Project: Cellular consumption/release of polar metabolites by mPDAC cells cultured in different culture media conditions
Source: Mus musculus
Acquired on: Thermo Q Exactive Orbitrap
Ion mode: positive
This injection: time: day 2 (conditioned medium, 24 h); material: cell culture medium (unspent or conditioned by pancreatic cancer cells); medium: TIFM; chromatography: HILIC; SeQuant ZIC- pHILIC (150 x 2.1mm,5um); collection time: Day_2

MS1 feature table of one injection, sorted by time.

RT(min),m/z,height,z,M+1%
11.48,218.126,4.7e4,-,-
11.48,402.979,4.2e4,-,-
11.50,261.038,4.1e5,1,8
11.50,240.926,1.4e5,-,-
11.50,273.149,1.4e5,-,-
11.50,382.038,3.9e4,-,-
11.50,280.061,3.9e4,-,-
11.52,219.006,1.7e5,-,-
11.52,308.075,1.2e5,-,-
11.52,322.091,7.5e4,-,-
11.52,673.299,5.9e4,2,80
11.52,309.016,4.8e4,-,-
11.54,291.049,7.2e4,-,-
11.56,198.098,1.4e5,-,-
11.56,273.038,1.4e5,-,-
11.56,313.030,1.4e5,-,-
11.56,185.069,1.2e5,-,-
11.56,380.859,9.3e4,-,-
11.56,237.017,6.6e4,-,-
11.58,244.080,2.8e5,1,11
11.58,203.053,2.5e5,-,-
11.58,272.127,1.9e5,-,-
11.58,140.038,1.3e5,-,-
11.60,252.145,5.0e4,-,-
11.62,140.156,2.5e5,-,-
11.62,222.118,5.2e4,-,-
11.62,114.070,3.9e4,-,-
11.64,485.121,6.7e4,-,-
11.64,257.108,6.6e4,-,-
11.64,132.083,5.2e4,-,-
11.66,134.118,4.6e5,-,-
11.68,300.893,8.2e4,-,-
11.70,132.073,4.8e4,-,-
11.70,431.068,3.9e4,-,-
11.72,506.100,6.9e4,-,-
11.74,262.908,1.4e5,-,-
11.74,183.172,8.3e4,-,-
11.74,349.213,5.8e4,-,-
11.74,380.896,4.6e4,-,-
11.76,484.118,3.8e5,-,-
